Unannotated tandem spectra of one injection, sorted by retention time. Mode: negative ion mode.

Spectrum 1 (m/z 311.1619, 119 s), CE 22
**S, > 50 %** 311.1610
**M, 10–50 %** 158.9225 183.0073
**W, ≤ 10 %** 119.0214 119.0429 123.0025 126.0316 134.9967 156.9232 159.9303 170.0046 180.1390 182.9780 184.0162 185.0157 186.9141 186.9935 197.0142 198.0342 203.1256 205.0324 208.9995 209.1344 223.1593 228.9818 239.0526 241.0334 253.0629 253.2140 266.8105 268.2567 268.8438 277.1901 285.0323 292.9980 295.2193

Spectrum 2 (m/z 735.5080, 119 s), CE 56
**S, > 50 %** 168.0385
**W, ≤ 10 %** 169.0416 687.5303

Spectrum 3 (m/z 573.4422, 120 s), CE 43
**S, > 50 %** 171.0974 223.1264 277.2098 279.2257 295.2223 297.2362 557.4485
**M, 10–50 %** 111.0758 125.0930 127.1078 141.1238 157.0809 179.0984 181.1183 195.1304 197.1163 224.1304 280.2310 293.2067 298.2399 372.9762 391.3512 399.2849 403.3156 445.3618 459.3755 493.4342 495.4439 514.4606 531.4700 537.4086 539.4337 555.4280 558.4489 559.4614 573.4413

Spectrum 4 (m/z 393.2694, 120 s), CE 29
**S, > 50 %** 107.0393 148.0440 180.9813 198.9642 212.9913 215.8443 227.9764 230.9978 232.9760 232.9976 237.1238 252.0704 288.0164 295.0103 325.2085 326.9788 337.9750 339.1916 350.3412
**M, 10–50 %** 158.9930 160.9970 166.1179 229.9946 238.9938 243.0802 255.2258 256.9253 265.0126 267.0977 277.0046 285.0073 306.9946 316.1765 330.9701 376.9778 377.0138

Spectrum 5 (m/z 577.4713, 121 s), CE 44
**S, > 50 %** 279.2273 297.2355 369.1652 559.4532 560.4647 561.4766 577.4722
**M, 10–50 %** 113.0951 141.0876 168.0374 171.0969 184.1002 220.9799 259.2391 280.2321 281.2396 295.2138 296.2134 298.2362 299.2437 303.2251 324.9821 367.1552 368.1517 373.3395 497.4557 515.4708 516.4756 517.4865 518.9504 533.4783 534.4872 541.4553 558.9538 560.4294 562.4793

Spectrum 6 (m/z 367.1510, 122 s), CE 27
**S, > 50 %** 367.1506
**W, ≤ 10 %** 159.0061 160.9175 166.9762 242.9572 287.1564 288.1604 297.1067 297.9896 298.9883 309.1649 311.1651 348.9775 353.0738 354.1143

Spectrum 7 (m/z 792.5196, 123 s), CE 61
**S, > 50 %** 255.2269 279.2270
**M, 10–50 %** 168.0388 280.2295 281.2425
**W, ≤ 10 %** 224.0639 256.2290 280.1900 282.2442

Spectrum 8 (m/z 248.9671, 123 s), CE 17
**S, > 50 %** 248.9671
**W, ≤ 10 %** 123.5384 205.1154

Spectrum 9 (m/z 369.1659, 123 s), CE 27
**S, > 50 %** 369.1671
**W, ≤ 10 %** 116.0359 129.0555 166.1585 223.1586 253.9868 307.2725

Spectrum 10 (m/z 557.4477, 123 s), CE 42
**S, > 50 %** 283.2580
**M, 10–50 %** 167.1382 221.1478 284.2614 495.4454 496.4519 497.4625 498.4712 539.4334 540.4370 541.4520 542.4562 557.4402
**W, ≤ 10 %** 107.0443 111.0750 168.9490 169.1157 181.1138 195.1364 207.1101 217.1571 224.0645 245.1966 251.1980 279.1839 279.2213 280.2308 281.2377 282.2449 291.2600 293.2839 342.9736 345.0209 431.2889 495.3957 543.4636

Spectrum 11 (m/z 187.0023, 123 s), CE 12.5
**S, > 50 %** 107.0461
**M, 10–50 %** 109.0253 186.9986
**W, ≤ 10 %** 105.0334 108.0485 110.0316

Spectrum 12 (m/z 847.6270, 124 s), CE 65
**S, > 50 %** 168.0387
**W, ≤ 10 %** 169.0421 255.2269 279.2258 283.2575 284.2608 305.2419 306.2462 307.2530

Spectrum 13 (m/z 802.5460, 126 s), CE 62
**S, > 50 %** 255.2266 279.2258
**M, 10–50 %** 168.0385 224.0640 280.2296 281.2415 303.2255 305.2434
**W, ≤ 10 %** 255.1894 256.2289 257.2335 259.2389 269.2363 279.1851 281.2014 282.2413 304.2029 304.2250 306.2464 467.3210

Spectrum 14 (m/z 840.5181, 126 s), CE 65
**S, > 50 %** 255.2276
**M, 10–50 %** 168.0382 224.0645 256.2288 279.2263 281.2416 283.2565 303.2262 305.2418
**W, ≤ 10 %** 121.0994 122.9827 136.1154 144.0853 152.9885 164.1492 177.0859 189.1608 205.1907 229.1914 255.1760 257.2334 259.2347 267.2015 280.2307 281.1926 282.2441 283.2071 285.2491 292.9856 304.2284 327.2277 328.2269 329.2364 330.2423 331.2559 389.0176

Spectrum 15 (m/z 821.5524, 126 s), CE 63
**S, > 50 %** 168.0387 279.2262 283.2583
**M, 10–50 %** 280.2301 281.2406 284.2615
**W, ≤ 10 %** 168.0084 224.0641 225.0675 255.2255 282.2413 283.2190 285.2626 305.2417 306.2389 307.2578

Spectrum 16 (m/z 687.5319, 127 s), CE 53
**S, > 50 %** 168.0383
**W, ≤ 10 %** 118.9909 169.0318 170.0409 198.9937 255.2138 337.9201 429.9594 432.9754 449.3016 470.9942

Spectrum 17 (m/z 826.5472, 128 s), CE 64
**S, > 50 %** 255.2267 279.2263 303.2244
**M, 10–50 %** 168.0394 224.0636 256.2300 281.2424 283.2578 304.2288 305.2427 306.2430
**W, ≤ 10 %** 110.8961 122.9824 127.0587 128.0043 205.1884 206.0491 225.0669 257.2314 259.2362 279.1841 280.1956 280.2295 282.2422 305.1914 329.2419 331.2498 332.2652 387.2234 474.3319 492.3158 492.3387

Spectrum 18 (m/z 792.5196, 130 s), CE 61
**S, > 50 %** 255.2273 279.2270
**M, 10–50 %** 168.0373 280.2307 281.2416
**W, ≤ 10 %** 224.0655 256.2290 282.2463

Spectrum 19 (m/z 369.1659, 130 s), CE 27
**S, > 50 %** 369.1664
**W, ≤ 10 %** 119.0055 156.8948 165.0370 201.0319

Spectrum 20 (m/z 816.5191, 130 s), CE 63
**S, > 50 %** 255.2276 279.2274
**M, 10–50 %** 168.0390 224.0617 280.2304 281.2408 283.2585 303.2261 305.2409
**W, ≤ 10 %** 152.9918 256.2291 259.2382 282.2461 304.2290 306.2434

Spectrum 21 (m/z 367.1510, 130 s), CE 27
**S, > 50 %** 367.1532
**W, ≤ 10 %** 158.0842 161.0412 162.1699 163.0135 181.1171 182.9916 192.9645 277.9878 287.1565 289.9789 294.2650 301.0139 321.2929 325.1151 330.9765 348.9936

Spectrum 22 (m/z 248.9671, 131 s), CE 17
**S, > 50 %** 248.9675
**W, ≤ 10 %** 116.9944

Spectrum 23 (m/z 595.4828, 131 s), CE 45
**S, > 50 %** 279.2243 297.2374 315.2452
**M, 10–50 %** 141.1249 171.0972 171.1359 280.2267 281.2426 298.2400 313.2335 314.2360 316.2495 515.4713 541.4561 559.4666 560.4663 577.4706 578.4713 595.4857
**W, ≤ 10 %** 125.0931 127.1092 139.1095 143.0979 157.1199 201.1015 252.9172 281.2146 282.2391 293.2005 295.2207 295.2554 299.2402 389.3281 516.4792 543.4628 577.4061

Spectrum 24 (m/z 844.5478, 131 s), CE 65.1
**S, > 50 %** 168.0385 283.2576
**M, 10–50 %** 224.0614 255.2271 281.2404 284.2617 303.2268 304.2281 305.2428
**W, ≤ 10 %** 125.0390 152.9781 152.9917 256.2329 259.2347 279.2241 280.2198 282.2473 283.1992 285.2621 301.2083 303.1992 306.2456 307.2540 331.2575

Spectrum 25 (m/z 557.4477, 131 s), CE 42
**S, > 50 %** 283.2587
**M, 10–50 %** 284.2612 495.4466 497.4666 539.4326 541.4526
**W, ≤ 10 %** 100.0320 128.9900 152.9920 168.0219 168.0355 169.1157 181.1198 195.1363 221.1496 222.1534 224.0610 243.1888 277.2012 278.9901 281.2424 282.2408 319.2245 397.3471 496.4468 498.4561 499.4463 503.4025 513.4645 516.4768 540.3745 540.4417 542.4574 557.4442

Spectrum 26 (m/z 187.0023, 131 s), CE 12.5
**S, > 50 %** 107.0465
**M, 10–50 %** 108.0496 109.0258 187.0020
**W, ≤ 10 %** 105.0318 106.0371 108.0175 117.0512

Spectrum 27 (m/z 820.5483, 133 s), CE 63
**S, > 50 %** 279.2274
**M, 10–50 %** 168.0396 280.2294 281.2425 283.2573
**W, ≤ 10 %** 224.0592 255.2275 282.2408 284.2607 305.2407 306.2484 307.2537

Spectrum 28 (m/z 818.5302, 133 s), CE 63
**S, > 50 %** 279.2273
**M, 10–50 %** 168.0392 255.2268 280.2301 281.2430 283.2581 305.2418
**W, ≤ 10 %** 224.0624 256.2284 282.2461 284.2606 303.2255 304.2290 306.2464

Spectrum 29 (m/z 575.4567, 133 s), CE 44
**S, > 50 %** 171.0994 181.1173 277.2111 279.2262 297.2345 557.4464 575.4506
**M, 10–50 %** 111.0774 125.0929 157.0814 169.1157 176.1056 183.0967 195.1327 223.1331 228.9879 281.2429 293.2428 295.2202 298.2203 298.2370 303.2249 365.9741 373.3421 445.3301 496.4554 513.4597 514.4596 515.4728 539.4419 541.4507 542.4559 558.4371 558.4582 559.4592 560.4675

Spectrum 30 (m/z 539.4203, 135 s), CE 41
**S, > 50 %** 315.2468
**M, 10–50 %** 255.2249 297.2354 313.2314 316.2498
**W, ≤ 10 %** 125.0942 127.1080 141.1240 143.0999 157.1205 158.9799 168.0398 171.0970 171.1324 179.1767 201.1095 223.1675 224.1685 225.1759 279.2295 298.2377 304.9958 313.1961 314.2365 352.9580 366.9683 486.3986 539.4207

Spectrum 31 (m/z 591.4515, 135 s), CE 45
**S, > 50 %** 171.0973 279.2249 297.2361 315.2467 575.4564
**M, 10–50 %** 125.0948 139.1082 141.1251 153.1248 169.1188 201.1085 277.2122 281.2414 295.2225 313.2306 315.2082 371.3228 389.3322 401.3366 415.3083 513.4568 531.4612 556.4371 557.4483 558.4528 559.4638 573.4247 574.4490 575.3882 576.4625 577.4727 591.4539
**W, ≤ 10 %** 155.1387 298.2381 372.3186 515.4424

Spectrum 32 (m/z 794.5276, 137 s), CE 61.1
**S, > 50 %** 255.2267 279.2262 281.2425
**M, 10–50 %** 168.0394 256.2305 280.2307 282.2456
**W, ≤ 10 %** 121.0358 152.9932 224.0439 224.0626 225.0672 257.2336 283.2469

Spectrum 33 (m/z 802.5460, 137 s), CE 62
**S, > 50 %** 279.2270
**M, 10–50 %** 255.2269 280.2289 281.2412
**W, ≤ 10 %** 152.9883 168.0390 224.0630 255.1594 256.2296 282.2454 305.2432 306.2469

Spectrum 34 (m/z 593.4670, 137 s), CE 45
**S, > 50 %** 279.2255 297.2366 315.2458
**M, 10–50 %** 127.1070 137.0925 141.1218 171.0961 171.1360 262.2211 277.2079 278.2113 280.2245 281.2430 295.2218 298.2412 313.2339 316.2500 323.9836 371.3240 373.3404 557.4495 559.4645 560.4730 575.4541 576.4629 577.4714 578.4771 593.4634
**W, ≤ 10 %** 153.1226 165.0382 207.2010 282.2437 297.1948 395.0394 539.4359 580.2206

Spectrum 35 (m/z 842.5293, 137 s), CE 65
**S, > 50 %** 168.0390 283.2578 303.2263
**M, 10–50 %** 224.0632 255.2274 256.2303 279.2273 281.2415 284.2605 304.2273 305.2411 331.2583
**W, ≤ 10 %** 126.0523 140.9803 152.9927 154.0712 231.2032 259.2378 266.9789 280.2302 282.2451 306.2447 307.2565 324.0009 329.2418 332.2614

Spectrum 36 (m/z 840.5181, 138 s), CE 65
**S, > 50 %** 255.2276
**M, 10–50 %** 168.0395 224.0647 256.2300 279.2254 281.2408 283.2565 303.2267 305.2416 329.2375
**W, ≤ 10 %** 118.9896 121.0972 161.1296 162.0199 163.0716 169.0432 205.1887 225.0690 255.1909 259.2362 264.9799 267.2014 274.9941 280.2279 281.2031 282.2411 283.1881 284.9892 285.2515 301.2104 309.2003 327.2256 330.2488 331.2581 375.9937 507.9728

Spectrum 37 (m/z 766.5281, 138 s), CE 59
**S, > 50 %** 255.2272 279.2271
**M, 10–50 %** 168.0388 253.2104 281.2444 283.2595 305.2418
**W, ≤ 10 %** 140.0072 152.9919 169.0415 224.0633 227.1962 254.2155 256.2291 280.2283 303.2268 306.2448

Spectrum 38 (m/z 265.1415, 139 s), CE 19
**S, > 50 %** 265.1403
**W, ≤ 10 %** 111.0045 119.9278 132.9852 166.9807 176.9844 177.0400 178.9869 179.9895 191.0687 193.1493 194.0509 207.0749 216.9870 217.9827 218.9449 218.9811 223.0394 223.1643 228.9874 232.0581 238.0454 238.2619 238.9827 248.9767 254.0978

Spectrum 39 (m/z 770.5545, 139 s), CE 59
**S, > 50 %** 279.2268 283.2577
**M, 10–50 %** 168.0384 255.2266 280.2290 281.2417
**W, ≤ 10 %** 112.9821 130.9851 140.0071 144.0563 224.0662 228.9758 256.2297 257.2280 258.9945 261.2126 282.2458 284.2612 305.0277 307.2519 308.2589 319.9767 332.9749 347.9876 352.9770 368.9867 392.1574 400.9745 404.9814 414.9739 416.9763 444.0074 455.9435 544.9673 549.0493 613.9517

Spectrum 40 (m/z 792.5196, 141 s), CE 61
**S, > 50 %** 255.2275 279.2267
**M, 10–50 %** 280.2300 281.2421
**W, ≤ 10 %** 168.0395 224.0637 256.2294 257.2321 282.2452

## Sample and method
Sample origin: Homo sapiens
Mass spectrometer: Agilent 6550 QTOF
This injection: material: follicular fluid; method: HILIC negative mode; fertility status: Control; sample source: Follicular fluid
Data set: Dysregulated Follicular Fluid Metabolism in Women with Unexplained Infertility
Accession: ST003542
